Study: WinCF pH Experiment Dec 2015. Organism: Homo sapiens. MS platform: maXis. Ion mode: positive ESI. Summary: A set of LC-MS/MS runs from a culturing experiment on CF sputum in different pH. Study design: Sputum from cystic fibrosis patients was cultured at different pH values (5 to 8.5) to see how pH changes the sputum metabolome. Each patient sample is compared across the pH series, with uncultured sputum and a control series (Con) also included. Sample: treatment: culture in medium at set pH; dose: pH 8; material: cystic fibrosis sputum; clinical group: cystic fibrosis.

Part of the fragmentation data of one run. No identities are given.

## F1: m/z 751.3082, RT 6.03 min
437.1915 (100), 438.1956 (16), 341.3539 (14), 184.0714 (10), 337.1012 (9), 439.1989 (6), 357.8809 (5), 135.1163 (4), 437.1294 (4), 520.3491 (4), 438.1399 (4), 563.9611 (4), 455.2815 (4), 596.2042 (4), 129.0963 (4), 334.2172 (4), 225.1006 (4), 119.0870 (4), 336.2491 (4), 424.4464 (4), 339.1048 (4), 466.2650 (4), 229.1505 (3), 362.2679 (3), 460.1426 (3), 592.2596 (3), 340.2956 (3), 371.2026 (3)

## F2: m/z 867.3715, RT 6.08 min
453.1656 (100), 313.2752 (16), 454.1708 (14), 454.2905 (11), 455.1630 (11), 227.1662 (10), 215.1384 (9), 437.1960 (9), 205.0855 (8), 643.3189 (7), 617.4908 (7), 314.2987 (6), 589.9831 (6), 361.2621 (6), 396.7250 (6), 457.0775 (6), 443.3315 (6), 453.2858 (6), 455.3732 (6), 337.0981 (6), 605.5454 (6), 410.6842 (6), 455.2984 (6), 603.5229 (6), 358.1592 (5), 254.1454 (5), 265.2483 (5), 455.2221 (5)

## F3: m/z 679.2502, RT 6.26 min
365.1360 (100), 337.1017 (77), 366.1383 (18), 338.1083 (10), 184.0745 (9), 186.0839 (7), 365.2636 (6), 339.1089 (6), 411.1240 (6), 324.2496 (6), 219.1400 (5), 127.0560 (5), 219.9176 (5), 365.2265 (5), 231.2807 (5), 518.5013 (5), 463.2614 (5), 137.1342 (5), 221.0954 (5), 364.2094 (5), 338.0481 (5), 119.0872 (5), 133.0838 (5), 437.1830 (5), 383.1283 (4), 522.0562 (4), 592.2991 (4), 143.1155 (4)

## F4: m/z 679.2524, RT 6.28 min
365.1346 (100), 337.1023 (48), 338.1093 (19), 366.1391 (17), 104.1063 (7), 367.1441 (6), 242.1500 (5), 365.1780 (5), 369.2436 (5), 320.1447 (4), 404.1405 (4), 197.0889 (4), 254.0444 (4), 346.1777 (4), 584.2184 (4), 185.0684 (4), 264.2644 (4), 478.7971 (4), 333.2045 (4), 353.0765 (4), 437.1970 (4), 367.2440 (4), 127.0896 (4), 184.0729 (4), 529.3261 (4), 263.2484 (4), 357.1935 (4), 339.1098 (4)

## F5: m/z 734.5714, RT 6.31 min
184.0718 (100), 437.1921 (34), 421.2324 (18), 438.2887 (9), 337.1023 (8), 456.7719 (8), 368.3282 (8), 185.0728 (7), 183.0725 (7), 413.2790 (7), 310.3116 (7), 379.2546 (7), 104.0758 (6), 365.1798 (6), 422.2330 (6), 176.1223 (6), 339.2394 (6), 338.1070 (6), 374.2309 (6), 133.0608 (6), 440.3317 (6), 511.8323 (6), 322.2536 (6), 175.1160 (6), 164.0533 (5), 279.0074 (5), 421.3031 (5), 459.2436 (5)

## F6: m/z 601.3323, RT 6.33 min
341.3019 (100), 282.2795 (19), 155.0053 (17), 342.3073 (17), 151.1489 (13), 129.1018 (12), 230.1392 (12), 283.2760 (11), 311.1455 (11), 110.0711 (11), 300.2944 (10), 307.2306 (10), 104.1062 (10), 301.1356 (10), 177.1235 (10), 323.2499 (10), 367.1349 (10), 599.6800 (10), 137.1341 (9), 391.1658 (9), 333.2042 (9), 521.7969 (9), 364.3179 (9), 339.1928 (9), 445.2299 (9), 468.8055 (9), 159.0582 (9), 352.3145 (9)

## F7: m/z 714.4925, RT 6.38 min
282.2767 (100), 184.0716 (28), 283.2820 (26), 316.3211 (23), 300.2902 (21), 481.1224 (13), 417.2530 (13), 235.1513 (12), 437.1969 (11), 327.3014 (11), 419.1759 (10), 293.1686 (10), 317.3180 (10), 351.3563 (9), 179.1347 (9), 371.1646 (9), 536.7286 (9), 231.1749 (9), 266.2563 (9), 313.2691 (9), 372.3681 (9), 456.2580 (9), 366.1342 (9), 284.2885 (8), 361.2700 (8), 313.2109 (8), 497.3452 (8), 197.1335 (8)

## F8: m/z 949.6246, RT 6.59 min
496.3393 (100), 497.3420 (29), 184.0712 (15), 498.3388 (7), 518.3421 (6), 479.3383 (4), 436.2907 (4), 521.3387 (4), 498.2458 (4), 478.3240 (4), 500.2683 (4), 480.3011 (3), 618.2031 (3), 204.0849 (3), 257.2323 (3), 476.2730 (3), 499.2647 (3), 518.3140 (3), 104.1074 (3), 151.1050 (3), 313.2779 (3), 365.1420 (3), 492.2661 (3), 496.9524 (3), 518.3265 (3), 619.2662 (3), 340.2960 (3), 496.4465 (3)

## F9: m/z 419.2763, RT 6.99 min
419.2751 (100), 149.0206 (21), 285.1909 (20), 187.1494 (20), 184.0696 (18), 319.1175 (17), 321.1433 (16), 284.1780 (16), 332.1385 (15), 202.0595 (15), 276.1988 (15), 255.1641 (15), 144.1017 (14), 142.0640 (14), 144.0445 (14), 212.9951 (14), 129.0886 (13), 208.0171 (13), 213.9769 (13), 393.2133 (13), 404.3677 (13), 153.0933 (13), 171.0664 (13), 118.0840 (12), 227.1276 (12), 331.2080 (12), 264.2672 (12), 361.2702 (12)

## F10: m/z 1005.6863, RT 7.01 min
524.3701 (100), 482.3216 (33), 525.3736 (29), 526.2914 (24), 341.3051 (16), 527.2938 (12), 459.0903 (9), 483.3241 (9), 771.0127 (9), 104.1077 (8), 265.2226 (8), 313.2708 (8), 464.3196 (8), 155.0103 (7), 366.1493 (7), 184.0717 (7), 522.1877 (7), 506.3581 (7), 666.3217 (6), 814.6967 (6), 548.2901 (6), 666.6348 (6), 480.2159 (6), 526.3729 (6), 358.2197 (6), 484.3633 (6), 221.1456 (6), 945.4125 (5)

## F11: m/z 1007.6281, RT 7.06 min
524.3717 (100), 482.3245 (54), 525.3730 (29), 341.3066 (18), 184.0699 (14), 464.3122 (12), 547.3504 (10), 483.3276 (9), 526.3656 (9), 546.3584 (8), 482.4377 (7), 482.2177 (7), 104.1093 (7), 488.3441 (7), 928.7030 (6), 524.9944 (6), 526.3069 (6), 125.0007 (6), 397.0146 (6), 526.3753 (6), 463.2357 (5), 506.3659 (5), 310.3013 (5), 122.0952 (5), 508.3036 (5), 369.2943 (5), 343.3163 (5), 351.1627 (5)

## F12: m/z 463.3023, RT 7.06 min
294.3130 (100), 463.3019 (51), 312.3256 (17), 155.0123 (10), 295.3194 (10), 184.0694 (9), 136.9276 (8), 134.0925 (7), 97.1024 (7), 394.2507 (6), 378.1948 (6), 392.2925 (5), 167.0433 (5), 202.1245 (5), 142.0308 (5), 155.0289 (5), 113.1329 (5), 178.1676 (5), 228.9858 (5), 234.0674 (5), 265.2680 (5), 98.9838 (5), 447.3090 (5), 173.1278 (5), 221.9594 (4), 380.4210 (4), 300.2189 (4), 347.2658 (4)

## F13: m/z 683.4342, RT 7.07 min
683.4316 (100), 184.0713 (18), 155.0154 (14), 351.2671 (13), 227.1718 (12), 171.0780 (12), 359.2139 (11), 264.2734 (11), 187.1457 (11), 365.1345 (11), 405.1641 (11), 343.2581 (10), 376.2528 (10), 425.3321 (10), 165.0913 (10), 317.0364 (10), 350.2693 (10), 392.7208 (10), 459.2269 (10), 432.2806 (10), 510.3810 (10), 645.5200 (10), 207.1035 (10), 363.0710 (10), 355.3708 (9), 366.3282 (9), 409.2800 (9), 578.2946 (9)

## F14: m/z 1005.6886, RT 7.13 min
524.3708 (100), 525.3727 (34), 482.3239 (24), 526.2829 (14), 526.3757 (7), 104.1090 (7), 504.3091 (6), 184.0731 (6), 546.3661 (5), 483.3338 (5), 484.3282 (4), 709.4605 (4), 1001.5814 (4), 1002.6689 (4), 316.1766 (4), 527.4111 (3), 229.1632 (3), 527.2999 (3), 485.3218 (3), 247.1152 (3), 186.0729 (3), 528.3282 (3), 684.6442 (3), 185.0737 (3), 106.0481 (3), 420.3814 (3), 482.3726 (3), 558.2214 (3)

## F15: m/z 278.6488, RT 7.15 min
149.0225 (100), 192.9547 (12), 154.9397 (11), 136.9308 (9), 150.0264 (9), 228.9777 (8), 172.9488 (7), 109.1022 (6), 146.0508 (4), 210.9676 (4), 127.1076 (4), 91.0536 (4), 118.9273 (4), 160.1231 (4), 119.0894 (4), 137.1413 (4), 239.1525 (4), 135.1142 (3), 247.9911 (3), 167.0297 (3), 195.0014 (3), 196.0661 (3), 128.1158 (3), 151.1081 (3), 207.1035 (3), 177.0867 (3), 97.9905 (3), 235.0722 (3)

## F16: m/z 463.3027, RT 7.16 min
463.3032 (100), 294.3136 (27), 312.3230 (6), 155.0132 (4), 448.3189 (4), 199.0913 (3), 392.3003 (3), 111.0453 (3), 156.0736 (2), 337.1587 (2), 125.0674 (2), 121.0673 (2), 295.3150 (2), 166.0618 (2), 192.9527 (2), 242.9736 (2), 379.2060 (2), 187.0914 (1), 263.1259 (1), 184.0788 (1), 147.1170 (1), 234.0919 (1), 359.0521 (1), 186.0918 (1), 379.3635 (1), 182.0574 (1), 215.0863 (1), 313.3274 (1)

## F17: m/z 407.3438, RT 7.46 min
184.0718 (100), 264.2672 (34), 265.2719 (21), 185.0757 (14), 339.2207 (9), 124.9992 (7), 262.2546 (7), 295.1985 (6), 95.0868 (6), 121.1087 (6), 352.7736 (6), 193.0822 (5), 224.1711 (5), 405.3230 (5), 274.7567 (5), 352.2436 (5), 363.2942 (5), 196.9743 (5), 289.2909 (4), 135.1117 (4), 191.0353 (4), 151.0927 (4), 181.0821 (4), 401.1205 (4), 118.9765 (4), 132.1040 (4), 164.9175 (4), 231.1445 (4)

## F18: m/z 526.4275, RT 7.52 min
184.0725 (100), 133.0848 (64), 354.3021 (26), 177.1113 (22), 524.3661 (18), 104.1074 (17), 477.3706 (15), 215.1267 (15), 379.2659 (14), 239.1464 (14), 258.1169 (14), 328.1994 (14), 378.2600 (14), 256.2604 (13), 367.1994 (13), 314.2168 (12), 240.2354 (12), 506.3865 (12), 299.1998 (12), 474.2874 (12), 283.1698 (12), 165.1617 (11), 270.2836 (11), 184.1012 (11), 261.1010 (11), 336.2444 (11), 284.3317 (11), 382.7581 (11)

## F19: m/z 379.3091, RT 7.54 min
379.3096 (100), 264.2625 (12), 184.0699 (6), 176.9489 (5), 377.3444 (5), 118.9157 (5), 149.1151 (5), 182.0775 (5), 131.0392 (5), 124.9966 (4), 189.1250 (4), 180.9537 (4), 343.2246 (4), 364.3558 (4), 98.9826 (4), 216.0491 (4), 251.1564 (4), 136.9293 (4), 207.1118 (4), 224.9664 (4), 189.0840 (4), 318.2194 (4), 335.1883 (4), 241.1114 (4), 311.1911 (4), 122.0687 (4), 127.0066 (4), 377.2633 (4)

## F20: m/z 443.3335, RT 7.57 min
443.3332 (100), 185.1510 (23), 184.0721 (18), 154.9410 (15), 441.3291 (13), 441.3605 (11), 192.9621 (11), 343.1142 (11), 321.3905 (9), 272.2582 (9), 270.2152 (9), 354.1564 (9), 416.3843 (9), 130.0694 (8), 209.0762 (8), 311.2859 (8), 258.0406 (8), 337.2010 (8), 325.1900 (8), 121.1021 (8), 111.1143 (7), 441.2820 (7), 95.0862 (7), 137.0783 (7), 141.0870 (7), 358.9800 (7), 387.1971 (7), 230.1483 (7)

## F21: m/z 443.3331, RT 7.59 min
443.3333 (100), 245.2686 (20), 296.2870 (16), 336.2264 (14), 264.2600 (14), 176.0669 (12), 198.9686 (12), 258.1032 (11), 97.0756 (11), 193.0932 (11), 375.3083 (11), 403.2573 (11), 259.9845 (11), 136.9317 (10), 229.0789 (10), 299.2343 (10), 347.1989 (10), 160.0399 (10), 185.1504 (10), 187.0259 (10), 328.2298 (10), 115.0736 (10), 201.0659 (10), 136.0886 (10), 173.1276 (9), 207.1319 (9), 298.3032 (9), 188.1667 (9)

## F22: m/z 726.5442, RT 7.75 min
337.2717 (100), 339.2891 (89), 184.0719 (88), 338.2770 (54), 668.5006 (34), 164.0111 (34), 390.2722 (28), 97.0658 (25), 585.5313 (25), 259.2126 (24), 149.1312 (23), 194.1222 (23), 257.2162 (23), 195.0040 (22), 364.2516 (22), 412.7779 (22), 121.1004 (21), 665.1622 (21), 163.1447 (21), 335.1775 (21), 338.3549 (21), 446.3001 (21), 288.2741 (21), 584.3956 (21), 299.2481 (20), 311.2543 (20), 410.3058 (20), 185.0793 (20)

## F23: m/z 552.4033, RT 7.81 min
184.0726 (100), 104.1083 (23), 552.3976 (20), 286.3070 (17), 325.2223 (14), 497.2359 (14), 123.1208 (14), 301.1460 (14), 506.3557 (14), 295.2178 (13), 343.1882 (13), 133.0617 (12), 287.1396 (12), 509.1419 (12), 112.0698 (11), 337.3429 (11), 361.0244 (11), 369.3364 (11), 118.0892 (10), 138.0529 (10), 179.0921 (10), 479.3293 (10), 97.1030 (10), 264.2607 (10), 379.3088 (10), 98.9906 (10), 233.0799 (10), 272.3140 (10)

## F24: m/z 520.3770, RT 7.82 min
348.3626 (100), 155.0108 (31), 366.3731 (24), 184.0744 (17), 140.1112 (15), 367.3734 (15), 349.3635 (13), 447.3457 (13), 379.2198 (12), 383.3514 (12), 242.1325 (12), 405.1638 (12), 293.2230 (12), 207.0404 (12), 265.2355 (12), 249.0972 (11), 261.2554 (11), 165.0887 (11), 173.0178 (11), 191.1040 (11), 227.1484 (11), 321.1518 (11), 378.3415 (11), 435.2281 (11), 372.1954 (10), 443.4113 (10), 451.9962 (10), 231.1325 (10)

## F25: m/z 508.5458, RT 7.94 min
508.5404 (100), 104.1062 (21), 388.2501 (16), 184.0701 (15), 254.2882 (15), 171.1195 (15), 411.3735 (14), 204.0535 (14), 162.9425 (13), 247.2464 (12), 488.3569 (12), 245.2094 (12), 59.0537 (11), 121.0715 (11), 181.1169 (11), 492.4642 (11), 372.7862 (11), 256.2623 (11), 155.0090 (11), 286.3063 (11), 387.2448 (10), 435.2571 (10), 323.2713 (10), 421.4294 (10), 187.1510 (10), 305.2859 (10), 506.3376 (10), 244.2578 (10)

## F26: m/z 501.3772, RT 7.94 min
501.3756 (100), 263.2352 (15), 173.1351 (14), 247.1682 (14), 175.1069 (13), 282.2809 (13), 230.1543 (12), 221.2283 (12), 285.1876 (12), 289.1016 (12), 345.1978 (12), 129.0929 (12), 180.0937 (12), 256.2669 (12), 370.3082 (12), 336.1754 (12), 97.0658 (11), 109.1056 (11), 176.0880 (11), 215.0481 (11), 364.2496 (11), 375.0542 (11), 136.0468 (10), 159.1133 (10), 295.2006 (10), 407.1830 (10), 324.2693 (10), 339.1708 (10)

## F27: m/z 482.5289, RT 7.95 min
482.5290 (100), 183.1181 (22), 254.2821 (20), 341.3033 (20), 235.1441 (19), 285.0347 (15), 325.2043 (15), 435.4023 (14), 465.5400 (14), 335.2466 (13), 269.2847 (12), 208.2004 (12), 268.2972 (12), 132.1040 (11), 185.1521 (11), 199.0134 (11), 289.0712 (11), 161.1004 (11), 217.0233 (11), 418.3214 (11), 99.1152 (10), 185.0763 (10), 202.0819 (10), 258.0362 (10), 464.5206 (10), 237.1000 (10), 386.2862 (10), 99.0915 (10)

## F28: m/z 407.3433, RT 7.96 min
407.3388 (100), 184.0719 (95), 264.2670 (63), 124.9991 (8), 265.2690 (8), 337.1984 (7), 354.8374 (7), 250.2623 (6), 340.2295 (5), 389.3826 (5), 149.0907 (5), 206.1602 (5), 368.3775 (5), 386.2977 (5), 390.4150 (5), 196.1047 (5), 367.2452 (5), 109.0993 (5), 373.2121 (5), 184.9789 (5), 195.1225 (5), 121.0255 (5), 207.1217 (5), 268.2937 (5), 286.1414 (4), 405.3350 (4), 112.0760 (4), 290.2010 (4)

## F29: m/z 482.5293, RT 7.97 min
482.5315 (100), 254.2805 (40), 104.1082 (30), 464.5159 (26), 465.5248 (25), 480.3940 (21), 202.1072 (17), 109.1034 (17), 341.3049 (16), 112.0823 (16), 272.1792 (16), 144.0991 (15), 213.2444 (15), 342.3154 (15), 125.0049 (15), 184.0720 (14), 437.3745 (14), 299.0863 (14), 99.0914 (14), 121.0627 (14), 225.0677 (14), 119.1000 (13), 127.0625 (13), 201.1842 (13), 254.2466 (13), 165.0527 (12), 282.3107 (12), 155.0151 (12)

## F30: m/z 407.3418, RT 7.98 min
407.3402 (100), 184.0721 (66), 264.2659 (43), 124.9986 (11), 265.2699 (9), 182.0858 (6), 185.0723 (6), 258.2054 (6), 405.3900 (6), 368.3777 (5), 104.1094 (4), 161.1357 (4), 158.0219 (4), 257.2225 (4), 122.0654 (4), 130.0602 (4), 222.2110 (4), 208.2061 (4), 351.2071 (3), 163.1151 (3), 164.1016 (3), 183.0858 (3), 294.2450 (3), 198.9657 (3), 241.1268 (3), 112.1097 (3), 202.1610 (3), 235.1298 (3)
